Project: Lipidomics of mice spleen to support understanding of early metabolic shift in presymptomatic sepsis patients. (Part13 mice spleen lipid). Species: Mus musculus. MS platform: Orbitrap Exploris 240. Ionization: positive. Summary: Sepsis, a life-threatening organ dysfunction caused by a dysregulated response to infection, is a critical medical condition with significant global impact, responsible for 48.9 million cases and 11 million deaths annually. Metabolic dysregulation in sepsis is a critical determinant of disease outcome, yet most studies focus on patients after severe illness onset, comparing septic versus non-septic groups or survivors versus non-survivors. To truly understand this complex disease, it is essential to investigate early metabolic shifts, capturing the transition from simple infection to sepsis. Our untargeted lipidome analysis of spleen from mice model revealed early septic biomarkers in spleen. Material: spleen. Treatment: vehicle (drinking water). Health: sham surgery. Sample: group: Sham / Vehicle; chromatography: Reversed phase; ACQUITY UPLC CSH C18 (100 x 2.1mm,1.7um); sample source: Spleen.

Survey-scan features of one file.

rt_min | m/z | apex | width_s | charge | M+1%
13.42 | 1066.134 | 1.6e6 | 5 | 1 | 85
13.42 | 667.528 | 1.6e6 | 3 | 1 | 46
13.42 | 1049.154 | 1.5e6 | 5 | - | -
13.42 | 683.501 | 9.5e5 | 4 | 1 | 50
13.42 | 830.606 | 9.3e5 | 3 | 1 | 70
13.42 | 824.555 | 7.9e5 | 3 | - | -
13.42 | 937.127 | 6.9e5 | 3 | 1 | 83
13.42 | 1032.169 | 6.2e5 | 5 | - | -
13.42 | 840.650 | 6.1e5 | 5 | - | -
13.42 | 826.570 | 4.5e5 | 3 | - | -
13.42 | 1020.760 | 4.4e5 | 5 | - | -
13.42 | 822.641 | 3.9e5 | 5 | - | -
13.42 | 1107.263 | 3.8e5 | 5 | - | -
13.42 | 862.976 | 3.8e5 | 6 | - | -
13.42 | 371.240 | 3.5e5 | 7 | - | -
13.43 | 800.267 | 1.0e6 | 5 | 1 | 70
13.43 | 872.650 | 3.7e5 | 7 | - | -
13.44 | 649.517 | 1.6e6 | 3 | 1 | 38
13.44 | 723.532 | 9.5e5 | 21 | - | -
13.44 | 817.193 | 9.3e5 | 3 | 1 | 77
13.44 | 665.492 | 8.2e5 | 3 | 1 | 45
13.44 | 670.223 | 6.9e5 | 4 | - | -
13.44 | 953.305 | 4.1e5 | 3 | - | -
13.44 | 645.486 | 3.6e5 | 3 | - | -
13.44 | 686.441 | 3.6e5 | 17 | - | -
13.44 | 801.161 | 3.6e5 | 3 | - | -
13.44 | 932.795 | 3.5e5 | 4 | - | -
13.45 | 866.664 | 3.1e6 | 5 | 1 | 52
13.45 | 644.562 | 1.4e6 | 4 | 1 | 47
13.45 | 970.299 | 1.1e6 | 5 | 1 | 71
13.45 | 629.512 | 8.5e5 | 3 | - | -
13.45 | 627.536 | 7.9e5 | 4 | - | -
13.45 | 937.748 | 5.4e5 | 3 | - | -
13.46 | 774.637 | 4.3e6 | 8 | 1 | 50
13.46 | 622.614 | 4.4e5 | 9 | - | -
13.46 | 288.922 | 4.2e5 | 14 | - | -
13.46 | 1134.787 | 3.9e5 | 3 | - | -
13.46 | 767.290 | 3.7e5 | 4 | - | -
13.47 | 685.436 | 8.0e5 | 19 | - | -
13.47 | 1078.601 | 4.0e5 | 6 | - | -
13.47 | 921.185 | 3.7e5 | 5 | - | -
13.47 | 828.649 | 3.5e5 | 10 | - | -
13.49 | 718.611 | 7.4e5 | 5 | 1 | 41
13.49 | 670.577 | 7.3e5 | 3 | 1 | 63
13.49 | 675.533 | 4.8e5 | 3 | - | -
13.49 | 580.567 | 4.0e5 | 3 | - | -
13.49 | 691.506 | 3.7e5 | 3 | - | -
13.49 | 1090.411 | 3.6e5 | 3 | - | -
13.49 | 758.855 | 3.3e5 | 4 | - | -
13.50 | 1005.166 | 4.4e6 | 4 | 1 | 99
13.50 | 989.188 | 4.3e6 | 4 | - | -
13.50 | 1177.295 | 1.5e6 | 12 | 1 | 97
13.50 | 1175.283 | 1.0e6 | 9 | - | -
13.50 | 877.160 | 9.7e5 | 4 | 1 | 87
13.50 | 1141.201 | 9.3e5 | 3 | 1 | 54
13.50 | 1011.251 | 9.3e5 | 4 | - | -
13.50 | 950.203 | 8.0e5 | 5 | - | -
13.50 | 1010.250 | 7.4e5 | 4 | - | -
13.50 | 368.425 | 7.1e5 | 26 | - | -
13.50 | 1157.183 | 6.2e5 | 5 | 1 | 51
13.50 | 626.536 | 4.5e5 | 4 | - | -
13.50 | 794.313 | 4.2e5 | 7 | - | -
13.50 | 930.691 | 4.1e5 | 4 | - | -
13.50 | 985.371 | 4.1e5 | 3 | - | -
13.50 | 1101.614 | 3.8e5 | 3 | - | -
13.50 | 1167.281 | 3.6e5 | 8 | - | -
13.50 | 882.492 | 3.4e5 | 5 | - | -
13.51 | 967.212 | 3.8e6 | 3 | 1 | 94
13.51 | 1162.283 | 1.8e6 | 5 | - | -
13.51 | 1164.284 | 1.8e6 | 5 | 1 | 68
13.51 | 1118.222 | 1.6e6 | 4 | 1 | 91
13.51 | 1085.345 | 1.1e6 | 6 | 1 | 101
13.51 | 1084.346 | 1.0e6 | 3 | - | -
13.51 | 1025.261 | 5.6e5 | 5 | - | -
13.51 | 1140.211 | 5.2e5 | 3 | - | -
13.51 | 704.557 | 4.6e5 | 3 | - | -
13.51 | 1155.183 | 4.6e5 | 6 | 1 | 91
13.51 | 1208.275 | 3.5e5 | 8 | 1 | 87
13.51 | 1148.448 | 3.4e5 | 3 | - | -
13.51 | 734.569 | 3.4e5 | 10 | - | -
13.52 | 850.669 | 4.0e6 | 6 | 1 | 55
13.52 | 802.248 | 5.3e5 | 3 | 1 | 57
13.52 | 1269.240 | 3.4e5 | 7 | - | -
13.53 | 1340.335 | 3.5e5 | 8 | 1 | 124
13.54 | 817.193 | 3.3e6 | 3 | 1 | 80
13.54 | 862.288 | 2.8e6 | 4 | 1 | 83
13.54 | 999.292 | 1.8e6 | 4 | 1 | 76
13.54 | 998.292 | 1.6e6 | 5 | - | -
13.54 | 946.201 | 1.5e6 | 3 | 1 | 91
13.54 | 930.224 | 1.3e6 | 3 | 1 | 90
13.54 | 624.557 | 1.2e6 | 4 | 1 | 34
13.54 | 548.504 | 1.1e6 | 8 | 1 | 39
13.54 | 629.512 | 9.0e5 | 3 | - | -
13.54 | 1284.275 | 8.3e5 | 6 | 1 | 95
13.54 | 1238.263 | 7.0e5 | 5 | 1 | 63
13.54 | 1224.249 | 6.5e5 | 19 | - | -
13.54 | 1446.158 | 4.4e5 | 3 | 1 | 131
13.54 | 1256.280 | 3.7e5 | 15 | - | -
13.54 | 834.222 | 3.6e5 | 6 | - | -
13.54 | 645.485 | 3.5e5 | 3 | - | -
13.55 | 980.333 | 3.5e6 | 3 | 1 | 80
13.55 | 945.200 | 1.5e6 | 3 | - | -
13.55 | 951.288 | 8.3e5 | 4 | - | -
13.55 | 929.223 | 8.1e5 | 3 | - | -
13.55 | 950.285 | 5.8e5 | 3 | - | -
13.55 | 657.507 | 5.0e5 | 3 | 1 | 62
13.55 | 707.501 | 4.5e5 | 3 | - | -
13.55 | 701.410 | 4.0e5 | 12 | - | -
13.55 | 668.531 | 3.4e5 | 3 | - | -
13.56 | 908.278 | 2.3e6 | 4 | 1 | 77
13.56 | 1254.281 | 1.6e6 | 38 | - | -
13.56 | 686.573 | 1.2e6 | 3 | 1 | 54
13.56 | 1387.193 | 8.7e5 | 3 | 1 | 129
13.56 | 691.527 | 7.3e5 | 3 | - | -
13.56 | 796.664 | 6.0e5 | 3 | - | -
13.56 | 224.128 | 3.7e5 | 16 | - | -
13.56 | 496.421 | 3.6e5 | 5 | - | -
13.57 | 730.574 | 4.2e6 | 6 | 1 | 48
13.57 | 1059.257 | 2.7e6 | 6 | 1 | 91
13.57 | 1058.255 | 2.4e6 | 6 | - | -
13.57 | 1007.344 | 1.5e6 | 3 | - | -
13.57 | 1116.316 | 1.2e6 | 3 | 1 | 64
13.57 | 993.330 | 1.2e6 | 3 | - | -
13.57 | 1114.316 | 1.2e6 | 3 | - | -
13.57 | 710.518 | 5.4e5 | 5 | - | -
13.57 | 684.203 | 4.6e5 | 14 | - | -
13.57 | 759.224 | 4.2e5 | 3 | - | -
13.58 | 1038.320 | 4.4e6 | 3 | - | -
13.58 | 1008.360 | 3.9e6 | 3 | 1 | 86
13.58 | 890.232 | 1.8e6 | 3 | - | -
13.58 | 889.233 | 1.4e6 | 3 | - | -
13.58 | 655.527 | 8.1e5 | 3 | - | -
13.58 | 1166.283 | 6.6e5 | 3 | - | -
13.58 | 361.366 | 3.8e5 | 10 | - | -
13.59 | 876.684 | 3.2e6 | 3 | 1 | 64
13.59 | 806.606 | 3.0e6 | 5 | 1 | 63
13.59 | 826.668 | 2.2e6 | 5 | 1 | 63
13.59 | 990.239 | 2.1e6 | 3 | - | -
13.59 | 650.572 | 1.6e6 | 3 | 1 | 40
13.60 | 227.452 | 8.5e5 | 5 | - | -
13.62 | 355.070 | 3.9e6 | 4 | 1 | 35
13.62 | 851.638 | 3.9e6 | 5 | 1 | 63
13.62 | 1167.255 | 3.7e6 | 5 | 1 | 111
13.62 | 1173.340 | 3.4e6 | 4 | - | -
13.62 | 1187.353 | 2.6e6 | 5 | - | -
13.62 | 268.978 | 2.6e6 | 4 | - | -
13.62 | 824.615 | 2.3e6 | 5 | 1 | 78
13.62 | 225.043 | 2.1e6 | 3 | - | -
13.62 | 360.029 | 2.1e6 | 3 | - | -
13.62 | 764.574 | 1.8e6 | 5 | - | -
13.62 | 286.587 | 1.6e6 | 3 | - | -
13.62 | 1160.343 | 1.5e6 | 4 | 1 | 72
13.62 | 286.577 | 1.4e6 | 4 | - | -
13.62 | 1370.364 | 1.4e6 | 3 | 1 | 89
13.62 | 897.635 | 1.4e6 | 4 | - | -
13.62 | 972.735 | 1.4e6 | 3 | - | -
13.62 | 287.086 | 1.3e6 | 3 | - | -
13.62 | 1131.306 | 1.3e6 | 4 | - | -
13.62 | 429.089 | 1.3e6 | 6 | - | -
13.62 | 361.025 | 1.2e6 | 3 | - | -
13.62 | 308.025 | 1.2e6 | 5 | - | -
13.62 | 903.655 | 1.2e6 | 5 | 1 | 69
13.62 | 371.101 | 1.0e6 | 5 | - | -
13.62 | 287.335 | 9.3e5 | 3 | - | -
13.62 | 1255.280 | 9.2e5 | 14 | - | -
13.62 | 445.120 | 6.5e5 | 7 | - | -
13.63 | 299.062 | 3.7e6 | 4 | 1 | 23
13.63 | 1372.362 | 2.1e6 | 4 | 1 | 63
13.63 | 652.551 | 2.0e6 | 5 | 1 | 42
13.63 | 1132.298 | 1.8e6 | 3 | - | -
13.63 | 285.010 | 1.8e6 | 4 | - | -
13.63 | 286.837 | 1.2e6 | 4 | - | -
13.64 | 800.653 | 3.1e6 | 5 | 1 | 46
13.64 | 732.589 | 1.6e6 | 7 | - | -
13.65 | 1251.284 | 3.4e6 | 15 | 1 | 90
13.65 | 1250.283 | 2.5e6 | 37 | - | -
13.65 | 697.240 | 1.4e6 | 2 | - | -
13.65 | 696.239 | 1.2e6 | 4 | - | -
13.65 | 891.230 | 1.1e6 | 3 | - | -
13.65 | 889.232 | 1.0e6 | 3 | - | -
13.65 | 839.630 | 7.0e5 | 3 | - | -
13.66 | 980.333 | 2.5e6 | 3 | - | -
13.66 | 981.333 | 2.5e6 | 3 | 1 | 90
13.66 | 693.565 | 2.2e6 | 2 | - | -
13.66 | 817.193 | 1.9e6 | 3 | - | -
13.66 | 954.300 | 1.7e6 | 4 | 1 | 60
13.66 | 1118.225 | 1.6e6 | 4 | 1 | 90
13.66 | 1298.341 | 1.3e6 | 8 | 1 | 72
13.66 | 688.609 | 9.1e5 | 3 | - | -
13.66 | 625.517 | 8.7e5 | 3 | - | -
13.66 | 998.288 | 7.3e5 | 5 | 1 | 99
13.66 | 682.486 | 5.1e5 | 16 | - | -
13.66 | 1142.209 | 4.8e5 | 3 | - | -
13.67 | 1120.223 | 1.8e6 | 3 | 1 | 43
13.67 | 953.302 | 1.7e6 | 4 | - | -
13.67 | 1178.287 | 1.4e6 | 6 | 1 | 48
13.67 | 659.484 | 7.4e5 | 3 | - | -
13.67 | 1155.185 | 6.8e5 | 3 | - | -
13.67 | 1157.182 | 5.3e5 | 3 | - | -
13.67 | 1025.362 | 5.1e5 | 3 | - | -
13.67 | 824.656 | 3.8e5 | 3 | - | -
13.68 | 1162.281 | 3.3e6 | 3 | 1 | 92
13.68 | 678.567 | 2.5e6 | 4 | 1 | 40
13.68 | 706.598 | 8.6e5 | 3 | - | -
13.68 | 1224.249 | 7.5e5 | 5 | - | -
13.68 | 733.593 | 6.9e5 | 4 | - | -
13.68 | 699.496 | 4.4e5 | 3 | - | -
13.68 | 512.416 | 3.9e5 | 10 | - | -
13.68 | 720.614 | 3.8e5 | 3 | - | -
13.68 | 1104.192 | 3.8e5 | 3 | - | -
13.69 | 646.577 | 2.3e6 | 4 | 1 | 47
13.69 | 651.532 | 2.1e6 | 4 | - | -
13.69 | 1133.274 | 2.0e6 | 4 | - | -
13.69 | 1132.273 | 1.7e6 | 4 | - | -
13.69 | 629.551 | 1.6e6 | 4 | 1 | 43
13.69 | 852.685 | 5.9e5 | 6 | 1 | 60
13.69 | 892.744 | 5.0e5 | 3 | - | -
13.69 | 1084.345 | 4.8e5 | 3 | 1 | 74
13.70 | 1386.193 | 4.2e6 | 6 | 1 | 129
13.70 | 1186.018 | 4.0e6 | 3 | 1 | 74
13.71 | 1442.256 | 3.3e6 | 5 | 1 | 131
13.71 | 842.664 | 3.0e6 | 7 | 1 | 56
13.71 | 1414.221 | 6.4e5 | 4 | 1 | 113
13.71 | 1430.239 | 5.9e5 | 4 | 1 | 69
13.71 | 1268.250 | 5.8e5 | 5 | - | -
13.71 | 804.588 | 4.3e5 | 5 | - | -
13.71 | 1270.240 | 4.2e5 | 8 | - | -
13.71 | 1428.237 | 4.2e5 | 5 | - | -
13.72 | 577.519 | 3.2e6 | 3 | 1 | 44
13.72 | 654.603 | 2.9e6 | 4 | 1 | 48
13.72 | 782.606 | 2.8e6 | 5 | 1 | 48
13.72 | 595.530 | 2.3e6 | 3 | 1 | 43
13.72 | 756.591 | 9.6e5 | 6 | - | -
13.72 | 668.616 | 8.8e5 | 7 | 1 | 31
13.72 | 839.700 | 7.3e5 | 5 | 1 | 74
13.72 | 679.482 | 7.2e5 | 3 | - | -
13.72 | 808.621 | 7.0e5 | 5 | - | -
13.72 | 1228.008 | 7.0e5 | 3 | 1 | 77
13.72 | 953.743 | 6.7e5 | 8 | 1 | 75
13.72 | 665.461 | 5.4e5 | 16 | - | -
13.72 | 672.593 | 5.0e5 | 3 | - | -
13.72 | 1115.349 | 4.3e5 | 3 | - | -
13.73 | 680.481 | 3.1e6 | 33 | - | -
13.73 | 1262.049 | 1.9e6 | 3 | 1 | 92
13.73 | 313.274 | 1.8e6 | 5 | 1 | 26
13.73 | 613.462 | 1.0e6 | 3 | 1 | 46
13.73 | 1174.285 | 5.9e5 | 3 | - | -
13.73 | 686.550 | 5.0e5 | 3 | - | -
13.73 | 771.639 | 4.6e5 | 3 | - | -
13.73 | 747.469 | 3.9e5 | 3 | - | -
13.74 | 704.582 | 4.2e6 | 4 | 1 | 52
13.74 | 892.679 | 2.9e6 | 4 | 1 | 56
13.74 | 690.603 | 2.6e6 | 4 | 1 | 46
13.74 | 950.323 | 2.2e6 | 3 | 1 | 90
13.74 | 704.619 | 2.0e6 | 3 | 1 | 47
13.74 | 1326.163 | 1.7e6 | 3 | - | -
13.74 | 964.336 | 1.5e6 | 3 | 1 | 74
13.74 | 1324.173 | 1.4e6 | 3 | 1 | 120
13.74 | 709.541 | 1.3e6 | 4 | 1 | 55
13.74 | 1338.188 | 1.2e6 | 3 | - | -
13.74 | 979.355 | 1.0e6 | 3 | - | -
13.74 | 760.645 | 7.5e5 | 3 | - | -
13.74 | 746.630 | 7.1e5 | 3 | - | -
13.74 | 732.618 | 6.9e5 | 3 | - | -
13.74 | 725.512 | 6.1e5 | 3 | - | -
13.74 | 341.305 | 5.2e5 | 3 | - | -
13.74 | 963.317 | 4.6e5 | 3 | - | -
13.74 | 1344.333 | 4.3e5 | 14 | - | -
13.74 | 1319.071 | 3.6e5 | 3 | - | -
13.74 | 1289.269 | 3.6e5 | 10 | - | -
13.74 | 724.534 | 3.5e5 | 16 | - | -
13.76 | 1238.050 | 2.8e6 | 3 | 1 | 79
13.76 | 1339.190 | 1.7e6 | 3 | 1 | 89
13.76 | 1288.066 | 1.1e6 | 3 | 1 | 76
13.76 | 978.355 | 1.0e6 | 3 | - | -
13.76 | 948.786 | 7.6e5 | 8 | 1 | 84
13.76 | 688.584 | 6.5e5 | 3 | - | -
13.76 | 1265.342 | 4.1e5 | 10 | 1 | 95
13.76 | 1043.227 | 3.8e5 | 13 | - | -
13.77 | 693.566 | 3.5e6 | 4 | 1 | 44
13.77 | 866.663 | 1.2e6 | 5 | 1 | 65
13.77 | 945.200 | 1.2e6 | 5 | 1 | 90
13.77 | 908.279 | 1.1e6 | 8 | 1 | 86
13.77 | 930.224 | 1.0e6 | 3 | - | -
13.77 | 1208.284 | 9.3e5 | 8 | 1 | 86
13.77 | 653.571 | 7.5e5 | 4 | - | -
13.77 | 765.577 | 5.6e5 | 16 | - | -
13.77 | 696.649 | 3.8e5 | 6 | - | -
13.78 | 339.289 | 3.9e6 | 4 | 1 | 25
13.78 | 889.233 | 3.0e6 | 4 | - | -
13.78 | 890.234 | 2.8e6 | 4 | - | -
13.78 | 891.232 | 2.7e6 | 4 | 1 | 46
13.78 | 621.546 | 2.3e6 | 5 | 1 | 51
13.78 | 688.612 | 2.2e6 | 4 | 1 | 40
13.78 | 1132.274 | 1.7e6 | 7 | - | -
13.78 | 931.218 | 1.0e6 | 4 | 1 | 63
13.78 | 929.226 | 8.2e5 | 4 | - | -
13.78 | 1024.219 | 7.9e5 | 3 | 1 | 83
13.78 | 706.499 | 7.8e5 | 7 | - | -
13.78 | 818.194 | 7.4e5 | 4 | - | -
13.78 | 819.191 | 6.4e5 | 4 | - | -
13.78 | 951.282 | 5.4e5 | 3 | - | -
13.78 | 224.128 | 3.6e5 | 15 | - | -
13.78 | 785.571 | 3.6e5 | 6 | - | -
13.78 | 828.650 | 3.5e5 | 5 | - | -
13.79 | 680.619 | 3.7e6 | 5 | 1 | 45
13.79 | 603.534 | 3.6e6 | 4 | 1 | 44
13.79 | 1133.275 | 2.1e6 | 6 | - | -
13.79 | 764.640 | 2.0e6 | 5 | 1 | 51
13.79 | 681.484 | 1.4e6 | 60 | - | -
13.79 | 1446.159 | 1.2e6 | 5 | 1 | 139
13.79 | 769.595 | 1.2e6 | 6 | 1 | 53
13.79 | 817.193 | 8.6e5 | 4 | - | -
13.79 | 694.635 | 8.4e5 | 4 | - | -
13.79 | 711.514 | 7.6e5 | 4 | 1 | 66
13.79 | 1023.219 | 7.3e5 | 4 | - | -
13.79 | 701.486 | 6.4e5 | 3 | - | -
13.79 | 1244.173 | 6.0e5 | 7 | - | -
13.79 | 1051.775 | 4.8e5 | 3 | 1 | 59
13.79 | 579.531 | 4.5e5 | 6 | - | -
13.79 | 1044.221 | 4.5e5 | 10 | 1 | 74
13.79 | 964.780 | 4.4e5 | 13 | - | -
13.79 | 773.485 | 3.5e5 | 3 | - | -
13.79 | 728.500 | 3.5e5 | 7 | - | -
13.80 | 300.145 | 6.2e5 | 371 | - | -
13.80 | 820.702 | 4.6e5 | 6 | 1 | 57
13.80 | 1402.301 | 4.0e5 | 14 | - | -
13.80 | 1100.300 | 3.5e5 | 6 | - | -
13.81 | 1058.256 | 4.4e6 | 6 | 1 | 103
13.81 | 1114.314 | 1.4e6 | 3 | 1 | 98
13.81 | 1224.326 | 5.5e5 | 3 | 1 | 68
13.81 | 848.720 | 4.8e5 | 3 | - | -
13.81 | 1346.239 | 4.6e5 | 15 | 1 | 97
13.81 | 1101.302 | 4.4e5 | 7 | - | -
13.81 | 934.806 | 3.5e5 | 3 | - | -
13.82 | 642.580 | 9.4e5 | 4 | - | -
13.82 | 846.718 | 5.8e5 | 5 | - | -
13.82 | 758.606 | 5.6e5 | 5 | - | -
13.82 | 1198.139 | 4.7e5 | 5 | 1 | 77
13.83 | 708.512 | 3.4e6 | 16 | 1 | 55
13.83 | 594.582 | 3.1e6 | 4 | 1 | 39
13.83 | 790.655 | 2.3e6 | 5 | 1 | 53
13.83 | 620.598 | 2.3e6 | 4 | - | -
13.83 | 868.680 | 1.9e6 | 6 | 1 | 60
13.83 | 576.572 | 1.4e6 | 4 | 1 | 44
13.83 | 795.612 | 1.4e6 | 5 | 1 | 62
13.83 | 1203.227 | 1.4e6 | 3 | - | -
13.83 | 774.602 | 1.2e6 | 4 | 1 | 49
13.83 | 616.565 | 1.1e6 | 3 | 1 | 53
13.83 | 1262.194 | 1.1e6 | 6 | 1 | 119
13.83 | 1202.226 | 1.1e6 | 3 | - | -
13.83 | 1105.316 | 1.0e6 | 6 | - | -
13.83 | 811.585 | 9.1e5 | 4 | 1 | 38
13.83 | 667.671 | 8.9e5 | 4 | - | -
13.83 | 818.687 | 8.9e5 | 3 | - | -
13.83 | 602.588 | 8.5e5 | 3 | - | -
13.83 | 1088.280 | 6.4e5 | 3 | - | -
13.83 | 693.687 | 5.5e5 | 3 | - | -
13.83 | 696.240 | 5.1e5 | 3 | - | -
13.84 | 1142.221 | 2.0e6 | 4 | 1 | 95
13.84 | 1372.162 | 9.8e5 | 3 | 1 | 72
13.84 | 1371.163 | 6.6e5 | 4 | - | -
13.84 | 1427.223 | 6.4e5 | 4 | 1 | 120
13.84 | 1244.136 | 5.2e5 | 4 | 1 | 105
13.84 | 894.635 | 4.2e5 | 3 | - | -
13.84 | 985.241 | 3.9e5 | 5 | - | -
13.84 | 900.650 | 3.8e5 | 3 | - | -
13.85 | 1278.223 | 3.9e6 | 4 | 1 | 107
13.85 | 1219.256 | 2.3e6 | 5 | 1 | 92
13.85 | 792.670 | 2.2e6 | 4 | 1 | 50
13.85 | 1218.255 | 1.8e6 | 6 | - | -
13.85 | 1079.288 | 1.8e6 | 4 | 1 | 49
13.85 | 848.638 | 1.4e6 | 4 | 1 | 62
13.85 | 1257.107 | 1.2e6 | 4 | 1 | 118
13.85 | 1040.254 | 8.1e5 | 5 | 1 | 72
13.85 | 1039.250 | 7.4e5 | 3 | - | -
13.85 | 869.756 | 6.0e5 | 3 | - | -
13.85 | 883.771 | 5.8e5 | 3 | - | -
13.85 | 950.202 | 4.7e5 | 3 | - | -
13.85 | 949.199 | 4.4e5 | 8 | - | -
13.85 | 1174.285 | 3.9e5 | 3 | - | -
13.85 | 1248.290 | 3.6e5 | 5 | - | -
13.87 | 1264.065 | 2.4e6 | 3 | 1 | 84
13.87 | 1290.076 | 1.9e6 | 3 | 1 | 93
13.87 | 1158.362 | 8.7e5 | 6 | 1 | 109
13.87 | 341.305 | 8.6e5 | 3 | - | -
13.87 | 800.616 | 7.6e5 | 4 | - | -
13.87 | 628.552 | 7.5e5 | 5 | - | -
13.87 | 837.682 | 7.2e5 | 3 | - | -
13.87 | 1271.262 | 6.9e5 | 6 | - | -
13.87 | 1322.327 | 6.7e5 | 5 | - | -
13.87 | 1454.207 | 5.5e5 | 3 | - | -
13.87 | 950.803 | 5.3e5 | 4 | 1 | 58
13.87 | 1042.228 | 4.1e5 | 15 | - | -
13.87 | 1217.235 | 4.1e5 | 5 | - | -
13.87 | 1272.250 | 4.1e5 | 5 | - | -
13.87 | 1162.360 | 3.4e5 | 4 | - | -
13.87 | 1193.237 | 3.3e5 | 11 | - | -
13.88 | 806.648 | 4.0e6 | 4 | 1 | 45
13.88 | 685.517 | 3.6e6 | 4 | 1 | 50
